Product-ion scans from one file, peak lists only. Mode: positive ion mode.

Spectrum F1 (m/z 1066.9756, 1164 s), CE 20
ion at 187.1435, 1456; ion at 215.1381, 3865; ion at 220.0922, 1439; ion at 344.1807, 10000; ion at 345.1841, 1412; ion at 367.1604, 719; ion at 385.1346, 1511; ion at 429.2698, 1142; ion at 457.2649, 2869; ion at 471.1826, 2427; ion at 532.2032, 802; ion at 646.2461, 635; ion at 751.2887, 7837; ion at 752.2917, 2443

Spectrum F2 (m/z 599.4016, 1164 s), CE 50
ion at 55.0537, 532; ion at 70.0646, 665; ion at 83.0850, 1030; ion at 100.0752, 1022; ion at 100.1116, 5674; ion at 111.0436, 2035; ion at 112.0752, 663; ion at 128.0701, 2739; ion at 140.0701, 1237; ion at 182.1535, 8774; ion at 209.1644, 1523; ion at 210.1484, 10000; ion at 211.1519, 567; ion at 228.1590, 479

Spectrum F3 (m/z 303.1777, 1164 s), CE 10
ion at 302.1028, 78; ion at 302.1402, 82; ion at 302.2326, 93; ion at 303.1057, 124; ion at 303.1776, 10000; ion at 303.2307, 134

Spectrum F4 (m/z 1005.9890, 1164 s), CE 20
ion at 86.0962, 4136; ion at 110.0711, 2108; ion at 263.1388, 10000; ion at 367.2338, 2986; ion at 395.2287, 3708; ion at 400.1977, 2205; ion at 464.2137, 2349; ion at 563.2843, 1616; ion at 731.8411, 1873; ion at 732.3423, 1401; ion at 808.8779, 5723; ion at 809.3794, 5225; ion at 809.8809, 2065; ion at 1005.9888, 1768

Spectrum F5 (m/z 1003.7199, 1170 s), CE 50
ion at 70.0649, 10000; ion at 84.0442, 2913; ion at 84.0806, 5381; ion at 86.0962, 3882; ion at 101.0707, 1815; ion at 110.0704, 2576; ion at 120.0795, 2412; ion at 129.1010, 6211; ion at 136.0744, 3567; ion at 173.1274, 8096; ion at 201.1224, 1931; ion at 233.1275, 4519; ion at 252.1085, 975; ion at 261.1224, 1599

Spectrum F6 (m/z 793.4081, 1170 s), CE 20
ion at 70.0639, 2192; ion at 213.0859, 3787; ion at 284.1231, 5410; ion at 339.2018, 1858; ion at 443.1401, 2141; ion at 514.1773, 10000; ion at 515.1803, 2192; ion at 622.3531, 1674; ion at 622.6848, 2241; ion at 716.7231, 4238; ion at 717.0571, 5117; ion at 717.3913, 3154; ion at 763.9250, 4819; ion at 764.4263, 3936

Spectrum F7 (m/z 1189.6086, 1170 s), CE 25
ion at 284.1211, 1132; ion at 289.1594, 1285; ion at 339.2000, 3508; ion at 502.2824, 4944; ion at 514.1762, 2170; ion at 763.9242, 1027; ion at 968.5403, 5767; ion at 969.0415, 5674; ion at 969.5429, 2705; ion at 1066.0669, 1239; ion at 1074.5806, 8179; ion at 1075.0815, 10000; ion at 1075.5833, 5137; ion at 1189.6088, 2642

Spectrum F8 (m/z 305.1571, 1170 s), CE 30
ion at 304.1380, 53; ion at 305.1570, 10000

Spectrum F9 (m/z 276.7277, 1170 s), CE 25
ion at 83.0853, 1235; ion at 100.1119, 5820; ion at 110.0598, 1219; ion at 111.0438, 1194; ion at 117.1384, 694; ion at 128.0704, 1494; ion at 164.1453, 699; ion at 182.1539, 4167; ion at 209.1648, 1915; ion at 210.1488, 6973; ion at 211.1524, 723; ion at 213.1779, 10000; ion at 227.1754, 6147; ion at 276.7279, 1233

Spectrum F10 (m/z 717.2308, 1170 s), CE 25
ion at 70.0653, 2764; ion at 84.0446, 688; ion at 86.0966, 1301; ion at 129.1023, 693; ion at 136.0758, 737; ion at 141.1023, 921; ion at 169.0972, 663; ion at 173.1285, 10000; ion at 174.1320, 804; ion at 201.1235, 7075; ion at 202.1271, 626; ion at 233.1286, 1907; ion at 261.1234, 929; ion at 272.1606, 1716

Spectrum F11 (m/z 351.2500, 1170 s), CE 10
ion at 342.2450, 132; ion at 351.2494, 10000

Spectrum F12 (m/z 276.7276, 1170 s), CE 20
ion at 83.0853, 566; ion at 100.1119, 2524; ion at 110.0598, 527; ion at 111.0439, 499; ion at 128.0704, 833; ion at 182.1539, 1689; ion at 209.1649, 551; ion at 210.1489, 6821; ion at 211.1524, 701; ion at 213.1779, 4468; ion at 218.1700, 384; ion at 227.1755, 10000; ion at 267.7227, 377; ion at 276.7280, 6553

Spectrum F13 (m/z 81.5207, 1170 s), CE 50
ion at 53.0386, 1201; ion at 54.0339, 1526; ion at 55.0542, 230; ion at 56.9649, 10000; ion at 63.9423, 431; ion at 67.0417, 1165; ion at 79.0178, 222; ion at 79.0542, 214

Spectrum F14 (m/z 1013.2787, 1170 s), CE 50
ion at 56.0495, 788; ion at 70.0652, 10000; ion at 84.0808, 1366; ion at 86.0964, 1952; ion at 110.0713, 4519; ion at 120.0808, 9868; ion at 127.0866, 1271; ion at 129.1022, 1123; ion at 153.1022, 2101; ion at 155.0815, 5000; ion at 157.0971, 901; ion at 201.1056, 1405; ion at 221.1286, 1000; ion at 302.1495, 889

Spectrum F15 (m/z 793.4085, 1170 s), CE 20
ion at 70.0644, 5337; ion at 213.0864, 9224; ion at 230.1129, 2040; ion at 231.0606, 2133; ion at 284.1235, 10000; ion at 302.1340, 1392; ion at 339.2020, 4119; ion at 425.1298, 1226; ion at 443.1405, 2487; ion at 514.1776, 6411; ion at 515.1805, 1427; ion at 622.6856, 1185; ion at 717.0574, 1316; ion at 763.9253, 1292

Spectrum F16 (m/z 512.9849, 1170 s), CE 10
ion at 512.9847, 8809; ion at 513.2353, 10000

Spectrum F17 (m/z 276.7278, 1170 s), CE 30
ion at 55.0540, 923; ion at 83.0853, 1713; ion at 100.1119, 10000; ion at 110.0599, 1224; ion at 111.0438, 1508; ion at 117.1384, 920; ion at 128.0704, 1449; ion at 141.1146, 1027; ion at 182.1539, 5396; ion at 199.1805, 1046; ion at 209.1649, 3022; ion at 210.1489, 4736; ion at 213.1780, 7397; ion at 227.1754, 2416

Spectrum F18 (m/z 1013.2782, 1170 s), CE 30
ion at 70.0635, 5962; ion at 86.0948, 1587; ion at 104.0512, 1277; ion at 110.0697, 5010; ion at 120.0792, 6812; ion at 153.1017, 1874; ion at 155.0800, 4973; ion at 201.1045, 3040; ion at 221.1276, 10000; ion at 229.0996, 4336; ion at 249.1225, 2051; ion at 274.1542, 1810; ion at 302.1491, 7393; ion at 421.2224, 2522

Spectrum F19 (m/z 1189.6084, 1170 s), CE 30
ion at 70.0601, 3237; ion at 183.1451, 1791; ion at 211.1402, 2260; ion at 213.0836, 5405; ion at 228.1667, 1877; ion at 284.1209, 5244; ion at 339.1996, 10000; ion at 410.2370, 2289; ion at 502.2819, 3416; ion at 514.1753, 3633; ion at 968.5403, 3369; ion at 969.0419, 3257; ion at 969.5427, 1576; ion at 1075.0818, 2235

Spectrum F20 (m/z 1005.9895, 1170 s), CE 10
ion at 70.0648, 554; ion at 86.0961, 1143; ion at 110.0709, 551; ion at 263.1387, 10000; ion at 264.1423, 831; ion at 367.2337, 1180; ion at 395.2286, 1870; ion at 400.1976, 4597; ion at 401.2011, 731; ion at 464.2138, 1539; ion at 808.8782, 1417; ion at 809.3798, 750; ion at 874.9229, 561; ion at 1005.9887, 9404

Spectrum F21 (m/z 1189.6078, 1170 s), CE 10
ion at 1074.5795, 151; ion at 1075.0811, 172; ion at 1075.5801, 66; ion at 1189.6068, 10000

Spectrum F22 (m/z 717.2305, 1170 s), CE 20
ion at 70.0652, 724; ion at 86.0965, 604; ion at 173.1284, 10000; ion at 174.1319, 785; ion at 201.1234, 9082; ion at 202.1269, 848; ion at 272.1604, 3403; ion at 678.6374, 1070; ion at 678.7806, 1394; ion at 678.9235, 1254; ion at 679.0670, 792; ion at 688.7859, 632; ion at 688.9284, 751; ion at 689.0717, 850

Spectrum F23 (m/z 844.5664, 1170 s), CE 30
ion at 70.0651, 4219; ion at 72.0808, 1919; ion at 86.0964, 4631; ion at 102.0549, 776; ion at 110.0713, 6685; ion at 120.0807, 10000; ion at 121.0840, 793; ion at 155.0815, 1888; ion at 187.0713, 913; ion at 219.1491, 1188; ion at 221.1285, 6167; ion at 229.1005, 848; ion at 249.1233, 1505; ion at 302.1497, 1202

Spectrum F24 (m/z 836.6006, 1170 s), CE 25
ion at 70.0645, 1779; ion at 173.1279, 8286; ion at 201.1228, 10000; ion at 233.1279, 1534; ion at 261.1229, 1010; ion at 272.1600, 2673; ion at 791.5759, 2341; ion at 791.7428, 3042; ion at 791.9098, 2776; ion at 792.0768, 1877; ion at 792.2431, 1031; ion at 803.4153, 968; ion at 803.5824, 1300; ion at 803.7492, 1254

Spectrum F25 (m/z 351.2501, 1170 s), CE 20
ion at 100.1115, 322; ion at 209.1645, 72; ion at 210.1485, 255; ion at 287.7185, 789; ion at 288.2202, 225; ion at 292.6926, 224; ion at 293.1947, 55; ion at 342.2450, 1936; ion at 342.7466, 691; ion at 343.2510, 94; ion at 351.2491, 10000

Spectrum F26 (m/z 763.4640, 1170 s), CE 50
ion at 70.0635, 1482; ion at 283.1316, 7144; ion at 309.1108, 3931; ion at 349.1785, 1245; ion at 381.2525, 10000; ion at 389.2214, 1250; ion at 407.2318, 8491; ion at 425.2424, 6421; ion at 451.2217, 3665; ion at 473.2790, 2627; ion at 491.2895, 8652; ion at 492.2926, 1189; ion at 517.2687, 5029; ion at 633.4002, 3645

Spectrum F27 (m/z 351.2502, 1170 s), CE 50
ion at 55.0536, 2050; ion at 82.0645, 1149; ion at 83.0849, 1885; ion at 100.0751, 670; ion at 100.1115, 10000; ion at 110.0594, 621; ion at 111.0435, 1070; ion at 128.0700, 1176; ion at 182.1535, 3901; ion at 209.1645, 2352; ion at 210.1484, 4036; ion at 226.1910, 490; ion at 229.1543, 658; ion at 348.2625, 978

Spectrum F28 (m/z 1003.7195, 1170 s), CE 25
ion at 70.0654, 972; ion at 173.1278, 5068; ion at 201.1227, 10000; ion at 202.1264, 946; ion at 233.1279, 1377; ion at 261.1227, 1053; ion at 272.1599, 3335; ion at 332.1599, 952; ion at 949.6901, 1953; ion at 949.8900, 2744; ion at 950.0897, 2454; ion at 950.2897, 1676; ion at 950.4893, 847; ion at 964.0971, 1064

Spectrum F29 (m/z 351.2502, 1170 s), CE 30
ion at 83.0849, 524; ion at 100.1115, 4072; ion at 110.0595, 778; ion at 128.0701, 694; ion at 182.1534, 1054; ion at 209.1645, 1365; ion at 210.1485, 3213; ion at 287.7185, 5928; ion at 288.2203, 1746; ion at 292.6925, 574; ion at 342.2407, 2260; ion at 342.7414, 953; ion at 348.2621, 692; ion at 351.2458, 10000

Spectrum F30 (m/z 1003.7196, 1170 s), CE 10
ion at 201.1236, 609; ion at 272.1603, 1344; ion at 1003.7268, 10000

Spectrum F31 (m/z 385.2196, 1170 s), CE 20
ion at 97.0650, 67; ion at 109.0650, 58; ion at 385.2195, 10000

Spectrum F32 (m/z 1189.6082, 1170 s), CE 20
ion at 289.1586, 495; ion at 339.1994, 538; ion at 502.2821, 3320; ion at 503.2843, 539; ion at 968.5406, 3335; ion at 969.0416, 3430; ion at 969.5421, 681; ion at 1074.5800, 8916; ion at 1075.0817, 10000; ion at 1075.5823, 5161; ion at 1076.0856, 457; ion at 1132.5948, 825; ion at 1133.0980, 489; ion at 1189.6069, 9312

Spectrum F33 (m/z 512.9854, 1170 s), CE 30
ion at 70.0644, 4744; ion at 110.0706, 10000; ion at 111.0738, 455; ion at 120.0800, 467; ion at 136.0749, 469; ion at 263.1385, 4526; ion at 264.1420, 644; ion at 372.1664, 639; ion at 412.7023, 868; ion at 439.5362, 672; ion at 439.8708, 470; ion at 448.6946, 2185; ion at 448.8679, 491; ion at 449.1976, 1348

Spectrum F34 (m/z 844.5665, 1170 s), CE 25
ion at 70.0651, 3723; ion at 72.0808, 2340; ion at 86.0964, 5469; ion at 102.0550, 1014; ion at 110.0713, 5010; ion at 120.0808, 9858; ion at 155.0815, 1191; ion at 187.0714, 1166; ion at 219.1492, 1453; ion at 221.1284, 10000; ion at 222.1321, 1187; ion at 249.1234, 2896; ion at 302.1498, 1191; ion at 334.1397, 905

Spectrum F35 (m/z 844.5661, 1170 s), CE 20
ion at 70.0652, 1898; ion at 72.0808, 1980; ion at 86.0965, 3977; ion at 102.0550, 626; ion at 110.0713, 818; ion at 120.0808, 6733; ion at 121.0841, 513; ion at 187.0714, 960; ion at 219.1492, 822; ion at 221.1285, 10000; ion at 222.1320, 1194; ion at 249.1233, 4165; ion at 250.1268, 553; ion at 302.1500, 495

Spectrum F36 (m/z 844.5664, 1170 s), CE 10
ion at 86.0964, 863; ion at 120.0807, 1170; ion at 221.1283, 8462; ion at 222.1317, 1042; ion at 249.1232, 10000; ion at 250.1268, 1537; ion at 416.2250, 681; ion at 803.3806, 1899; ion at 803.5478, 2544; ion at 803.7147, 2805; ion at 803.8813, 1523; ion at 804.0480, 1181; ion at 804.2157, 528; ion at 844.5681, 1203

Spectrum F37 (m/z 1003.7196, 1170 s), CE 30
ion at 70.0657, 6372; ion at 86.0969, 1355; ion at 101.0714, 931; ion at 129.1027, 2229; ion at 136.0761, 1648; ion at 141.1027, 1091; ion at 169.0975, 1108; ion at 173.1289, 9961; ion at 201.1237, 10000; ion at 233.1288, 5430; ion at 261.1238, 3076; ion at 272.1608, 1840; ion at 332.1607, 2239; ion at 416.2618, 1523

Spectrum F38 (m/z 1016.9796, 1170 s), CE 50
ion at 70.0607, 5620; ion at 83.0560, 865; ion at 86.0921, 2761; ion at 93.0404, 693; ion at 110.0670, 10000; ion at 111.0704, 422; ion at 136.0716, 354; ion at 225.1197, 395; ion at 235.1152, 433; ion at 263.1356, 547; ion at 414.2083, 343; ion at 437.1880, 376; ion at 574.2476, 310; ion at 808.4310, 403

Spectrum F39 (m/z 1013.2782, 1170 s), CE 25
ion at 70.0652, 5381; ion at 86.0965, 1404; ion at 110.0714, 5479; ion at 120.0808, 6206; ion at 155.0815, 4866; ion at 201.1057, 1853; ion at 221.1285, 10000; ion at 222.1319, 1188; ion at 229.1005, 2202; ion at 249.1233, 2573; ion at 274.1548, 1262; ion at 302.1498, 5225; ion at 421.2233, 1904; ion at 449.2181, 1080

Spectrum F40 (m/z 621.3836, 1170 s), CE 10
ion at 621.3831, 10000

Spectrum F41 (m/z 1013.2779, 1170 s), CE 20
ion at 70.0652, 1605; ion at 110.0714, 950; ion at 120.0808, 1556; ion at 155.0815, 1531; ion at 221.1284, 10000; ion at 222.1321, 1230; ion at 249.1233, 4326; ion at 274.1549, 572; ion at 302.1498, 2153; ion at 421.2230, 632; ion at 449.2184, 721; ion at 536.2513, 713; ion at 964.0571, 710; ion at 964.2548, 961

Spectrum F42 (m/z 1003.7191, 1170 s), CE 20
ion at 173.1286, 4109; ion at 201.1235, 10000; ion at 272.1606, 5794; ion at 949.4915, 1377; ion at 949.6894, 3405; ion at 949.8899, 4974; ion at 950.0894, 4395; ion at 950.2887, 3186; ion at 950.4890, 1326; ion at 963.8979, 1495; ion at 964.0973, 2112; ion at 964.2960, 1359; ion at 964.4961, 1197; ion at 1003.7272, 3175

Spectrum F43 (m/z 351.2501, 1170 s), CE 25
ion at 100.1113, 1006; ion at 110.0594, 172; ion at 128.0699, 127; ion at 150.0518, 130; ion at 182.1533, 158; ion at 209.1644, 323; ion at 210.1484, 1089; ion at 287.7185, 3423; ion at 288.2201, 924; ion at 292.6925, 711; ion at 293.1955, 187; ion at 342.2449, 2402; ion at 342.7464, 845; ion at 351.2482, 10000

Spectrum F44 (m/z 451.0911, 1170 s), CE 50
ion at 56.9638, 5830; ion at 104.1060, 786; ion at 175.0423, 2247; ion at 193.0529, 6978; ion at 211.0636, 958; ion at 247.0636, 7729; ion at 249.0792, 1653; ion at 265.0742, 4758; ion at 275.0586, 7954; ion at 293.0692, 10000; ion at 294.0723, 854; ion at 307.0846, 766; ion at 317.0692, 3396; ion at 335.0798, 1202

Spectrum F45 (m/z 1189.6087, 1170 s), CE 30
ion at 70.0651, 8052; ion at 101.0709, 2598; ion at 169.0971, 1304; ion at 183.1491, 3208; ion at 211.1441, 3494; ion at 213.0869, 6489; ion at 228.1706, 2908; ion at 284.1241, 5439; ion at 289.1620, 1411; ion at 339.2025, 10000; ion at 340.2060, 1509; ion at 410.2397, 1891; ion at 502.2842, 1630; ion at 514.1779, 1594

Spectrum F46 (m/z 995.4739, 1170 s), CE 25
ion at 70.0652, 1818; ion at 84.0808, 2974; ion at 86.0965, 1344; ion at 120.0808, 966; ion at 129.1022, 10000; ion at 244.1655, 4688; ion at 283.1401, 2864; ion at 301.1508, 1740; ion at 396.2240, 3638; ion at 414.2346, 5176; ion at 415.2381, 931; ion at 561.3041, 1010; ion at 811.3647, 2021; ion at 811.8649, 1470

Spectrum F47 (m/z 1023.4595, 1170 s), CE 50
ion at 70.0657, 10000; ion at 86.0969, 1205; ion at 87.0558, 554; ion at 120.0813, 3242; ion at 133.0613, 542; ion at 155.0820, 739; ion at 167.0820, 592; ion at 185.0926, 1035; ion at 187.1446, 3530; ion at 212.1035, 1570; ion at 213.0875, 1180; ion at 215.1395, 1105; ion at 270.1089, 594; ion at 385.1358, 600

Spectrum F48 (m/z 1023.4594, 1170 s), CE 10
ion at 215.1392, 318; ion at 280.1295, 548; ion at 344.1818, 1873; ion at 345.1852, 288; ion at 429.2710, 500; ion at 457.2657, 7598; ion at 458.2689, 1647; ion at 459.2712, 188; ion at 664.2571, 10000; ion at 665.2602, 3018; ion at 666.2625, 522; ion at 777.3412, 827; ion at 778.3446, 304; ion at 1023.4573, 419

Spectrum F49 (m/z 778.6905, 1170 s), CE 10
ion at 772.5442, 290; ion at 776.4081, 354; ion at 776.6905, 441; ion at 776.8304, 268; ion at 776.9753, 434; ion at 777.1167, 314; ion at 778.6950, 10000

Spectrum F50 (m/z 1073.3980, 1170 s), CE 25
ion at 70.0657, 1266; ion at 173.1289, 5283; ion at 201.1238, 10000; ion at 202.1275, 931; ion at 233.1289, 1422; ion at 261.1238, 1011; ion at 272.1609, 2876; ion at 332.1609, 1065; ion at 558.3361, 1510; ion at 1028.3708, 493; ion at 1028.5377, 934; ion at 1028.7047, 1047; ion at 1028.8712, 963; ion at 1029.0383, 664

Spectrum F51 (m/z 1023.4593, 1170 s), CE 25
ion at 70.0656, 1151; ion at 120.0812, 1974; ion at 133.0612, 883; ion at 187.1444, 2155; ion at 215.1394, 4041; ion at 280.1295, 1523; ion at 344.1818, 5391; ion at 385.1356, 4368; ion at 471.1835, 3677; ion at 504.2090, 1229; ion at 532.2041, 2273; ion at 647.2310, 1272; ion at 664.2572, 10000; ion at 665.2600, 2842

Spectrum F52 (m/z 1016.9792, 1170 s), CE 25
ion at 70.0649, 2395; ion at 86.0962, 3425; ion at 110.0710, 10000; ion at 235.1188, 1605; ion at 263.1387, 9224; ion at 264.1423, 1053; ion at 273.1344, 1364; ion at 301.1292, 1137; ion at 364.1767, 643; ion at 367.2337, 1334; ion at 372.1662, 630; ion at 382.1871, 2429; ion at 395.2286, 1287; ion at 400.1976, 3606

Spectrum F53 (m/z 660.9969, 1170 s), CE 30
ion at 72.0811, 1128; ion at 74.0603, 840; ion at 84.0447, 1196; ion at 86.0967, 6104; ion at 88.0396, 977; ion at 102.0552, 1943; ion at 120.0810, 761; ion at 129.1025, 822; ion at 134.0450, 3865; ion at 187.1079, 10000; ion at 215.1027, 3499; ion at 228.0979, 894; ion at 245.0769, 5630; ion at 263.0876, 1228

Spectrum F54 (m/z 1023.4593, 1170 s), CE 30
ion at 70.0656, 6001; ion at 120.0812, 6191; ion at 187.1445, 5864; ion at 213.0874, 3137; ion at 215.1394, 7988; ion at 270.1088, 2554; ion at 280.1295, 2573; ion at 344.1818, 6030; ion at 385.1356, 10000; ion at 471.1836, 7280; ion at 504.2092, 2673; ion at 532.2042, 2754; ion at 664.2575, 6743; ion at 665.2595, 2355

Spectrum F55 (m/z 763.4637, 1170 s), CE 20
ion at 717.4578, 10000; ion at 718.4611, 2329; ion at 763.4639, 271

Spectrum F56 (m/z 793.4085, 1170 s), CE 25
ion at 70.0647, 7202; ion at 101.0705, 1385; ion at 183.1487, 2350; ion at 185.0552, 1008; ion at 185.0917, 1056; ion at 211.1437, 2039; ion at 213.0866, 10000; ion at 214.0902, 817; ion at 230.1130, 1378; ion at 231.0607, 995; ion at 284.1237, 5713; ion at 339.2021, 3894; ion at 514.1777, 1025; ion at 763.9260, 870

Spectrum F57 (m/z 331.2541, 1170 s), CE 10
ion at 100.1118, 81; ion at 209.1646, 105; ion at 210.1487, 296; ion at 226.1911, 172; ion at 267.7224, 151; ion at 281.7014, 273; ion at 282.2033, 104; ion at 322.2489, 272; ion at 322.7502, 146; ion at 326.2805, 174; ion at 331.2542, 10000

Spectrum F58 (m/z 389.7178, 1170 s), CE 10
ion at 357.7099, 343; ion at 358.2107, 150; ion at 365.7174, 315; ion at 365.8282, 210; ion at 366.2186, 216; ion at 366.7148, 10000; ion at 367.1060, 131; ion at 367.2164, 3784; ion at 367.7174, 648; ion at 372.2308, 473; ion at 389.7178, 1476

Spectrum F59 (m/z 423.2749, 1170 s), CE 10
ion at 89.0598, 387; ion at 133.0860, 723; ion at 177.1121, 295; ion at 231.1590, 250; ion at 406.2482, 3137; ion at 406.7498, 1131; ion at 414.7615, 10000; ion at 415.2631, 3521; ion at 415.7650, 753; ion at 423.2742, 2710

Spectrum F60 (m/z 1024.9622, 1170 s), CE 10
ion at 457.2625, 134; ion at 458.2664, 88; ion at 664.2550, 153; ion at 665.2596, 119; ion at 666.2595, 55; ion at 1024.9615, 10000

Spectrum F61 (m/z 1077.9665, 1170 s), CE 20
ion at 187.1426, 1547; ion at 197.1269, 292; ion at 215.1376, 3232; ion at 243.1325, 481; ion at 344.1802, 10000; ion at 345.1835, 1436; ion at 429.2694, 1089; ion at 457.2644, 2362; ion at 458.2680, 532; ion at 471.1821, 602; ion at 479.2465, 570; ion at 751.2887, 579; ion at 773.2709, 508; ion at 849.8353, 442

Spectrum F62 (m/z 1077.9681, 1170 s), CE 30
ion at 70.0654, 1450; ion at 86.0967, 1200; ion at 120.0810, 773; ion at 187.1443, 8970; ion at 188.1478, 663; ion at 197.1287, 1354; ion at 215.1392, 10000; ion at 216.1429, 851; ion at 243.1341, 807; ion at 269.1246, 665; ion at 344.1817, 6738; ion at 345.1851, 886; ion at 385.1353, 672; ion at 471.1835, 920

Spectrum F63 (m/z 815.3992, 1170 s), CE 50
ion at 70.0627, 10000; ion at 84.0784, 729; ion at 86.0940, 5806; ion at 110.0689, 6313; ion at 127.0843, 1777; ion at 155.0793, 1849; ion at 195.0743, 585; ion at 197.1262, 636; ion at 209.1012, 874; ion at 213.0850, 1583; ion at 225.1213, 856; ion at 310.1379, 1479; ion at 350.1443, 901; ion at 352.1237, 638

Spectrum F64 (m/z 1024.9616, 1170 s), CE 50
ion at 70.0609, 8447; ion at 83.0562, 1036; ion at 86.0922, 2448; ion at 93.0405, 687; ion at 110.0672, 10000; ion at 136.0717, 523; ion at 235.1152, 596; ion at 263.1358, 651; ion at 404.1575, 1030; ion at 412.6996, 3875; ion at 413.2012, 1536; ion at 448.6921, 2903; ion at 449.1934, 1309; ion at 574.2645, 699

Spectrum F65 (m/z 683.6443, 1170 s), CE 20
ion at 70.0651, 1390; ion at 86.0964, 1532; ion at 110.0712, 511; ion at 213.0869, 490; ion at 263.1389, 10000; ion at 264.1424, 1307; ion at 312.1553, 365; ion at 367.2341, 694; ion at 395.2288, 314; ion at 421.7013, 425; ion at 448.6949, 678; ion at 449.1966, 287; ion at 604.2698, 264; ion at 683.6436, 2020

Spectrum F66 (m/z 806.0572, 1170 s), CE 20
ion at 729.3717, 908; ion at 729.7058, 1128; ion at 730.0405, 620; ion at 767.7140, 260; ion at 768.0482, 450; ion at 768.3817, 325; ion at 791.3802, 379; ion at 791.7153, 438; ion at 792.0505, 303; ion at 800.0525, 703; ion at 800.3850, 1194; ion at 800.7179, 995; ion at 801.0525, 554; ion at 806.0566, 10000

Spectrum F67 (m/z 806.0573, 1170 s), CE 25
ion at 714.6966, 2854; ion at 715.0305, 3799; ion at 715.3647, 2006; ion at 729.3721, 3362; ion at 729.7064, 3883; ion at 730.0401, 2467; ion at 768.0471, 1478; ion at 791.3809, 1445; ion at 791.7159, 1740; ion at 800.0531, 1679; ion at 800.3857, 3817; ion at 800.7181, 3237; ion at 801.0529, 1901; ion at 806.0568, 10000

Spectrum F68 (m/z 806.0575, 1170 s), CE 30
ion at 70.0622, 2510; ion at 620.3237, 3074; ion at 620.6582, 2905; ion at 644.0030, 3223; ion at 644.3372, 3464; ion at 671.0108, 3044; ion at 709.0238, 4578; ion at 709.3573, 4153; ion at 714.6964, 9048; ion at 715.0306, 10000; ion at 715.3646, 5913; ion at 729.3719, 2681; ion at 729.7059, 3105; ion at 806.0563, 2449

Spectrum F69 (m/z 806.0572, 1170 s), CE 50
ion at 70.0623, 10000; ion at 71.0656, 393; ion at 84.0416, 804; ion at 86.0936, 1004; ion at 101.0682, 643; ion at 112.0842, 742; ion at 115.0839, 797; ion at 120.0781, 956; ion at 175.1164, 401; ion at 183.1467, 861; ion at 185.0897, 346; ion at 211.1418, 364; ion at 213.0847, 648; ion at 442.2380, 468

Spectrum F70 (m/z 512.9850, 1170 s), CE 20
ion at 70.0645, 707; ion at 110.0706, 1724; ion at 263.1386, 3071; ion at 264.1421, 427; ion at 448.6946, 384; ion at 448.8678, 571; ion at 449.2011, 611; ion at 472.5477, 332; ion at 501.4831, 276; ion at 501.7347, 346; ion at 508.4822, 534; ion at 508.7336, 615; ion at 508.9844, 386; ion at 512.9850, 10000

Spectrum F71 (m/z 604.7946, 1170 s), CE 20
ion at 547.2802, 599; ion at 547.5312, 585; ion at 547.7822, 397; ion at 569.3172, 125; ion at 576.0363, 137; ion at 576.2865, 204; ion at 587.3272, 135; ion at 600.2909, 123; ion at 600.5392, 573; ion at 600.7888, 512; ion at 601.0392, 157; ion at 601.2900, 106; ion at 601.5398, 120; ion at 604.7944, 10000

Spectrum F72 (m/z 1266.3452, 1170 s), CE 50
ion at 70.0660, 10000; ion at 84.0816, 851; ion at 86.0973, 1283; ion at 110.0720, 2942; ion at 120.0815, 9111; ion at 127.0873, 1482; ion at 129.1029, 879; ion at 153.1028, 1893; ion at 155.0821, 5767; ion at 185.0929, 809; ion at 201.1063, 1490; ion at 221.1291, 1028; ion at 229.1010, 913; ion at 302.1499, 1183

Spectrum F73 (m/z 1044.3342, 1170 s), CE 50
ion at 56.0500, 2246; ion at 70.0657, 8481; ion at 72.0813, 3213; ion at 84.0449, 10000; ion at 84.0813, 8208; ion at 86.0969, 4302; ion at 101.0714, 3857; ion at 102.0554, 3796; ion at 112.0874, 2744; ion at 115.0871, 2428; ion at 120.0812, 5034; ion at 129.1027, 7007; ion at 185.0925, 1698; ion at 213.0874, 1652

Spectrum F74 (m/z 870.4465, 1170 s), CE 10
ion at 863.4405, 211; ion at 863.6152, 256; ion at 868.2782, 217; ion at 870.4549, 10000

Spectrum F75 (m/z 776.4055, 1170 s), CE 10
ion at 770.5421, 1049; ion at 774.2610, 687; ion at 774.8260, 227; ion at 776.4108, 10000

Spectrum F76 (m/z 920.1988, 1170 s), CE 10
ion at 173.1287, 512; ion at 201.1237, 1127; ion at 272.1607, 1283; ion at 881.7495, 943; ion at 881.8930, 462; ion at 912.6185, 602; ion at 914.0545, 626; ion at 914.3420, 482; ion at 914.4739, 486; ion at 918.1975, 1041; ion at 918.3379, 520; ion at 918.4785, 595; ion at 918.6264, 520; ion at 920.2008, 10000

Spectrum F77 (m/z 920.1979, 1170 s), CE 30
ion at 70.0655, 9590; ion at 86.0968, 2130; ion at 101.0713, 1499; ion at 129.1026, 1974; ion at 136.0760, 2499; ion at 141.1025, 1273; ion at 169.0975, 1311; ion at 173.1288, 10000; ion at 201.1237, 9688; ion at 233.1288, 6450; ion at 261.1237, 3235; ion at 272.1607, 1490; ion at 332.1607, 2131; ion at 558.3361, 2335

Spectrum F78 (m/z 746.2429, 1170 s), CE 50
ion at 56.0500, 1985; ion at 70.0656, 3333; ion at 72.0813, 2218; ion at 84.0449, 10000; ion at 84.0812, 4167; ion at 86.0969, 3101; ion at 101.0714, 2593; ion at 102.0554, 3098; ion at 110.0718, 808; ion at 112.0873, 1154; ion at 115.0871, 911; ion at 120.0812, 4304; ion at 129.0663, 1252; ion at 129.1026, 3237

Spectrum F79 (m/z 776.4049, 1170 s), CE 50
ion at 56.0499, 1080; ion at 70.0656, 4358; ion at 72.0812, 2383; ion at 84.0448, 10000; ion at 84.0812, 4690; ion at 86.0968, 2615; ion at 101.0713, 2279; ion at 102.0553, 2500; ion at 112.0873, 1646; ion at 115.0870, 1847; ion at 120.0811, 3740; ion at 129.0661, 1405; ion at 129.1026, 3076; ion at 211.1192, 2896

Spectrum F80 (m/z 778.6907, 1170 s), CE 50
ion at 56.0498, 970; ion at 70.0655, 4705; ion at 72.0811, 2411; ion at 84.0448, 10000; ion at 84.0811, 4702; ion at 86.0968, 2915; ion at 101.0713, 2413; ion at 102.0553, 2532; ion at 112.0873, 1694; ion at 115.0869, 1801; ion at 120.0811, 3875; ion at 129.0661, 1332; ion at 129.1025, 3093; ion at 211.1192, 2074

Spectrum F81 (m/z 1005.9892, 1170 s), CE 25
ion at 70.0649, 4639; ion at 86.0962, 9731; ion at 110.0711, 4353; ion at 143.1178, 711; ion at 155.0814, 1796; ion at 263.1392, 10000; ion at 264.1426, 1110; ion at 310.1399, 687; ion at 367.2342, 2443; ion at 395.2292, 2208; ion at 400.1982, 862; ion at 409.2085, 594; ion at 418.2089, 552; ion at 464.2144, 991

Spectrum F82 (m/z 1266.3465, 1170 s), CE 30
ion at 70.0659, 5815; ion at 120.0815, 7744; ion at 155.0821, 6851; ion at 172.1087, 1405; ion at 221.1291, 10000; ion at 222.1325, 1125; ion at 229.1011, 1160; ion at 249.1240, 1772; ion at 274.1554, 2390; ion at 302.1505, 8223; ion at 303.1538, 1743; ion at 326.1510, 873; ion at 421.2235, 2893; ion at 449.2198, 1205

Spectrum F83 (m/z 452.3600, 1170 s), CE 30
ion at 100.1121, 3281; ion at 117.1386, 241; ion at 139.0866, 236; ion at 209.1648, 5420; ion at 210.1490, 1094; ion at 210.1671, 302; ion at 226.1914, 1305; ion at 227.1753, 1359; ion at 228.1593, 456; ion at 326.2799, 268; ion at 336.2280, 1321; ion at 434.3491, 498; ion at 435.3316, 710; ion at 452.3594, 10000

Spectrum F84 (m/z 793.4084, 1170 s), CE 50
ion at 70.0641, 10000; ion at 71.0674, 401; ion at 72.0797, 501; ion at 84.0433, 906; ion at 86.0954, 952; ion at 101.0699, 1051; ion at 169.1326, 1021; ion at 183.1483, 1833; ion at 185.0548, 409; ion at 185.0912, 653; ion at 197.1276, 521; ion at 211.1433, 715; ion at 213.0862, 1982; ion at 339.2020, 489

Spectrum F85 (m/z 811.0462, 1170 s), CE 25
ion at 614.3314, 5288; ion at 614.8332, 3171; ion at 615.3422, 2520; ion at 625.3129, 8027; ion at 625.6481, 10000; ion at 625.9821, 6978; ion at 626.3162, 2590; ion at 719.6843, 2915; ion at 720.0193, 3647; ion at 720.3530, 3196; ion at 735.3643, 2620; ion at 741.9117, 2566; ion at 763.9250, 4717; ion at 764.4271, 3528

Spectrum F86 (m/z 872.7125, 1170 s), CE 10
ion at 132.1021, 165; ion at 227.1755, 214; ion at 816.1702, 225; ion at 816.4205, 370; ion at 816.6716, 271; ion at 817.1726, 118; ion at 840.1891, 173; ion at 868.4585, 180; ion at 868.7115, 178; ion at 868.9636, 168; ion at 869.2080, 148; ion at 872.7124, 10000

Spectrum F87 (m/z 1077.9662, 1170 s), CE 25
ion at 70.0655, 597; ion at 86.0968, 620; ion at 120.0810, 477; ion at 187.1444, 5078; ion at 197.1289, 803; ion at 215.1393, 7231; ion at 216.1429, 508; ion at 243.1343, 629; ion at 269.1250, 417; ion at 344.1817, 10000; ion at 345.1851, 1344; ion at 429.2713, 571; ion at 457.2658, 686; ion at 471.1829, 1049

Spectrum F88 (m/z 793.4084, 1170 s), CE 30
ion at 70.0641, 8931; ion at 101.0699, 1880; ion at 183.1483, 2629; ion at 185.0548, 959; ion at 185.0912, 1077; ion at 211.1433, 2333; ion at 213.0861, 10000; ion at 230.1127, 1237; ion at 231.0603, 961; ion at 284.1233, 4878; ion at 339.2020, 3433; ion at 514.1776, 1281; ion at 763.9252, 962; ion at 764.4265, 1014

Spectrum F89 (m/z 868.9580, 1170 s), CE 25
ion at 72.0809, 429; ion at 86.0965, 322; ion at 129.1023, 760; ion at 175.1187, 265; ion at 364.7133, 275; ion at 471.2700, 264; ion at 558.3123, 343; ion at 728.4187, 318; ion at 775.8741, 239; ion at 864.2050, 418; ion at 864.4507, 558; ion at 864.7020, 423; ion at 864.9515, 343; ion at 868.9581, 10000

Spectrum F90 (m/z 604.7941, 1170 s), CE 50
ion at 70.0631, 10000; ion at 84.0423, 1044; ion at 86.0944, 1068; ion at 88.0373, 865; ion at 89.0576, 610; ion at 101.0690, 704; ion at 112.0849, 520; ion at 115.0846, 424; ion at 120.0789, 1209; ion at 155.0684, 426; ion at 173.0790, 837; ion at 183.1474, 725; ion at 185.0540, 706; ion at 207.1384, 368

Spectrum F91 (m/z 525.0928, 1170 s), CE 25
ion at 264.0443, 1659; ion at 291.0314, 6851; ion at 292.0391, 6919; ion at 305.0709, 10000; ion at 306.0746, 1550; ion at 309.0420, 3801; ion at 318.0551, 1931; ion at 330.0548, 2566; ion at 342.0551, 1759; ion at 358.0498, 3342; ion at 363.0524, 2393; ion at 374.0448, 2394; ion at 397.7951, 1615; ion at 415.8054, 1697

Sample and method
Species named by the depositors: Homo sapiens
Title: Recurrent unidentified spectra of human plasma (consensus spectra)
